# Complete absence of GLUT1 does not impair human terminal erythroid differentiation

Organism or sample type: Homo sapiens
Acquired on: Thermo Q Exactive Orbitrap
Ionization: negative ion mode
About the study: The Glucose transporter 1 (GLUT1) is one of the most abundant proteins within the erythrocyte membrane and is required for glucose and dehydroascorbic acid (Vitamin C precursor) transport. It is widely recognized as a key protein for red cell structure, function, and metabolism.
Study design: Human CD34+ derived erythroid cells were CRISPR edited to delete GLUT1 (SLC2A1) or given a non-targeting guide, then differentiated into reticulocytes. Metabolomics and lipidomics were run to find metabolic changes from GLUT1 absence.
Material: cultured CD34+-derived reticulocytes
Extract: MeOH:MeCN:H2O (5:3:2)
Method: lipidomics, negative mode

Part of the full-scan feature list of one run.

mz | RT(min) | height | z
299.1498 | 2.61 | 2.2e4 | -
887.5476 | 2.61 | 2.2e4 | -
391.3154 | 2.61 | 2.2e4 | -
835.5542 | 2.61 | 2.2e4 | -
515.2140 | 2.62 | 1.1e5 | -
745.4534 | 2.62 | 1.0e5 | 1
450.2992 | 2.62 | 1.0e5 | -
888.5603 | 2.62 | 9.6e4 | -
695.3130 | 2.62 | 9.1e4 | -
301.2170 | 2.62 | 7.6e4 | -
485.3477 | 2.62 | 7.2e4 | -
874.5084 | 2.62 | 6.8e4 | 1
636.3871 | 2.62 | 5.5e4 | -
904.5552 | 2.62 | 5.1e4 | -
948.5800 | 2.62 | 4.4e4 | -
750.4058 | 2.62 | 4.1e4 | -
453.1686 | 2.62 | 3.4e4 | -
228.1237 | 2.62 | 3.2e4 | -
710.4599 | 2.62 | 2.8e4 | -
974.5974 | 2.62 | 2.6e4 | -
687.4096 | 2.62 | 2.5e4 | -
209.1540 | 2.62 | 2.5e4 | -
211.1444 | 2.62 | 2.2e4 | -
489.2492 | 2.62 | 2.0e4 | -
828.5415 | 2.62 | 2.0e4 | -
131.0701 | 2.62 | 2.0e4 | -
608.3939 | 2.63 | 1.3e5 | 1
754.4885 | 2.63 | 1.3e5 | -
384.3114 | 2.63 | 4.2e4 | -
878.5749 | 2.63 | 4.0e4 | -
792.5056 | 2.63 | 2.9e4 | -
610.4090 | 2.65 | 1.4e5 | -
638.4039 | 2.65 | 7.0e4 | -
317.9766 | 2.65 | 2.4e4 | -
708.4457 | 2.65 | 1.2e5 | -
724.4779 | 2.65 | 6.6e4 | -
412.3432 | 2.65 | 5.2e4 | -
577.3748 | 2.65 | 4.9e4 | 1
650.4038 | 2.65 | 4.9e4 | -
225.1490 | 2.65 | 2.9e4 | -
439.3064 | 2.66 | 6.3e4 | -
604.3621 | 2.66 | 4.3e4 | -
353.3059 | 2.66 | 3.3e4 | -
804.5039 | 2.66 | 3.3e4 | -
506.4211 | 2.66 | 2.6e4 | -
506.3249 | 2.67 | 5.8e4 | -
209.9484 | 2.68 | 1.3e5 | -
515.3738 | 2.68 | 1.1e5 | -
499.3640 | 2.68 | 1.0e5 | -
722.4620 | 2.68 | 9.4e4 | 1
219.8748 | 2.68 | 6.4e4 | -
889.5635 | 2.68 | 4.9e4 | -
922.6027 | 2.68 | 3.5e4 | 1
211.9459 | 2.68 | 2.9e4 | -
170.8323 | 2.68 | 2.9e4 | -
220.9956 | 2.68 | 2.4e4 | -
225.9260 | 2.68 | 2.3e4 | -
519.2963 | 2.68 | 2.2e4 | -
180.9226 | 2.68 | 2.1e4 | -
186.1128 | 2.68 | 2.1e4 | -
323.2204 | 2.69 | 1.4e5 | -
397.2441 | 2.69 | 1.1e5 | -
361.2472 | 2.69 | 1.0e5 | -
419.2393 | 2.69 | 9.7e4 | -
606.3782 | 2.69 | 9.4e4 | 1
413.2216 | 2.69 | 9.4e4 | -
669.4582 | 2.69 | 9.2e4 | -
860.5271 | 2.69 | 8.2e4 | 1
580.3615 | 2.69 | 6.5e4 | -
266.9286 | 2.69 | 6.2e4 | -
935.5512 | 2.69 | 5.5e4 | -
243.9528 | 2.69 | 5.4e4 | -
258.9004 | 2.69 | 4.0e4 | -
188.1284 | 2.69 | 3.5e4 | -
227.1285 | 2.69 | 3.3e4 | -
411.3478 | 2.69 | 3.3e4 | -
236.1052 | 2.69 | 3.1e4 | -
231.1347 | 2.69 | 3.0e4 | -
173.0445 | 2.69 | 2.9e4 | -
194.9051 | 2.69 | 2.8e4 | -
212.1036 | 2.69 | 2.6e4 | -
221.0813 | 2.69 | 2.4e4 | -
245.9031 | 2.69 | 2.4e4 | -
176.0820 | 2.69 | 2.1e4 | -
494.3602 | 2.70 | 1.4e5 | -
491.3195 | 2.70 | 8.3e4 | -
852.5952 | 2.70 | 5.5e4 | -
910.6020 | 2.70 | 4.6e4 | 1
952.6103 | 2.70 | 4.4e4 | -
933.5360 | 2.70 | 4.2e4 | -
522.3556 | 2.70 | 3.5e4 | -
229.1082 | 2.70 | 3.1e4 | -
958.6024 | 2.70 | 3.1e4 | -
227.1074 | 2.70 | 2.7e4 | -
879.5785 | 2.70 | 2.5e4 | -
775.5609 | 2.71 | 9.9e4 | 1
858.5133 | 2.71 | 9.4e4 | 1
873.5692 | 2.71 | 8.1e4 | -
856.4979 | 2.71 | 7.7e4 | 1
493.3530 | 2.71 | 5.9e4 | -
532.3403 | 2.71 | 4.8e4 | -
173.8814 | 2.71 | 4.0e4 | -
748.4767 | 2.71 | 3.4e4 | -
858.5506 | 2.71 | 2.6e4 | -
169.1223 | 2.71 | 2.3e4 | -
811.5320 | 2.71 | 2.3e4 | -
622.4091 | 2.72 | 1.1e5 | -
620.3934 | 2.72 | 9.5e4 | -
773.5455 | 2.72 | 8.1e4 | -
761.5445 | 2.72 | 6.3e4 | -
564.3680 | 2.72 | 4.3e4 | -
219.9771 | 2.72 | 2.2e4 | -
197.1176 | 2.72 | 2.1e4 | -
750.4928 | 2.73 | 1.6e5 | 1
415.3065 | 2.73 | 8.1e4 | -
546.3180 | 2.73 | 7.3e4 | -
299.0262 | 2.73 | 7.2e4 | -
549.2925 | 2.73 | 4.7e4 | -
864.5970 | 2.73 | 3.0e4 | -
961.6214 | 2.73 | 2.8e4 | -
183.0038 | 2.73 | 2.7e4 | -
505.3358 | 2.74 | 1.3e5 | 1
923.5062 | 2.74 | 1.2e5 | 1
495.3690 | 2.74 | 1.2e5 | 1
205.6360 | 2.74 | 8.9e4 | -
950.5969 | 2.74 | 8.9e4 | 1
605.4062 | 2.74 | 7.9e4 | -
200.8582 | 2.74 | 7.4e4 | -
366.2264 | 2.74 | 5.5e4 | -
435.3475 | 2.74 | 4.8e4 | -
649.4313 | 2.74 | 3.8e4 | -
457.2106 | 2.74 | 3.4e4 | -
392.2573 | 2.74 | 2.3e4 | -
288.9956 | 2.74 | 2.2e4 | -
890.5762 | 2.75 | 1.6e5 | 1
282.2455 | 2.75 | 8.8e4 | -
431.3162 | 2.75 | 8.5e4 | -
461.2496 | 2.75 | 8.0e4 | 2
515.3740 | 2.75 | 7.7e4 | -
978.6281 | 2.75 | 6.4e4 | 1
624.4246 | 2.75 | 5.8e4 | -
611.5441 | 2.75 | 4.2e4 | -
886.5449 | 2.75 | 4.2e4 | -
145.0494 | 2.75 | 3.7e4 | -
255.1351 | 2.75 | 2.2e4 | -
211.1446 | 2.75 | 1.9e4 | -
947.5058 | 2.75 | 1.0e5 | 1
932.5867 | 2.75 | 9.6e4 | 1
971.5054 | 2.75 | 5.9e4 | -
834.5499 | 2.75 | 5.9e4 | -
485.2493 | 2.75 | 3.8e4 | -
882.5976 | 2.75 | 2.7e4 | -
762.4927 | 2.75 | 2.2e4 | -
590.3827 | 2.76 | 1.3e5 | -
774.4435 | 2.76 | 9.3e4 | 1
764.5085 | 2.76 | 7.3e4 | 1
473.2495 | 2.76 | 7.2e4 | 2
893.5412 | 2.76 | 6.8e4 | -
938.6253 | 2.76 | 6.4e4 | -
634.4094 | 2.76 | 5.6e4 | -
433.3325 | 2.76 | 4.8e4 | -
885.4913 | 2.76 | 3.2e4 | -
849.5144 | 2.76 | 3.0e4 | -
367.3214 | 2.76 | 2.6e4 | -
818.5189 | 2.76 | 2.6e4 | -
127.0863 | 2.76 | 2.4e4 | -
648.4247 | 2.76 | 2.3e4 | -
403.3064 | 2.76 | 2.2e4 | -
246.8952 | 2.76 | 1.8e4 | -
637.4103 | 2.77 | 1.3e5 | 1
416.3128 | 2.77 | 8.1e4 | -
897.5803 | 2.77 | 7.4e4 | 1
820.5672 | 2.77 | 6.8e4 | 1
749.2340 | 2.77 | 6.6e4 | 1
976.6120 | 2.77 | 6.4e4 | 1
353.3174 | 2.77 | 5.2e4 | -
870.5509 | 2.77 | 4.8e4 | 1
625.2277 | 2.77 | 3.6e4 | -
455.2654 | 2.77 | 3.4e4 | -
481.3324 | 2.77 | 3.3e4 | -
931.5732 | 2.77 | 3.1e4 | -
141.0909 | 2.77 | 2.0e4 | -
934.6025 | 2.78 | 1.6e5 | 1
399.0971 | 2.78 | 1.5e5 | 1
818.5553 | 2.78 | 1.5e5 | 1
243.1235 | 2.78 | 1.2e5 | -
613.4475 | 2.78 | 4.3e4 | -
960.6180 | 2.78 | 4.2e4 | -
453.3948 | 2.78 | 4.2e4 | -
465.3579 | 2.78 | 3.0e4 | -
702.4708 | 2.78 | 2.6e4 | -
940.5929 | 2.78 | 1.9e4 | -
490.2522 | 2.78 | 1.7e4 | -
824.5083 | 2.79 | 7.2e4 | 1
319.2641 | 2.79 | 6.7e4 | -
427.3540 | 2.79 | 6.2e4 | -
835.5535 | 2.79 | 3.7e4 | -
355.3218 | 2.79 | 3.3e4 | -
904.5918 | 2.79 | 3.0e4 | -
221.1291 | 2.79 | 1.8e4 | -
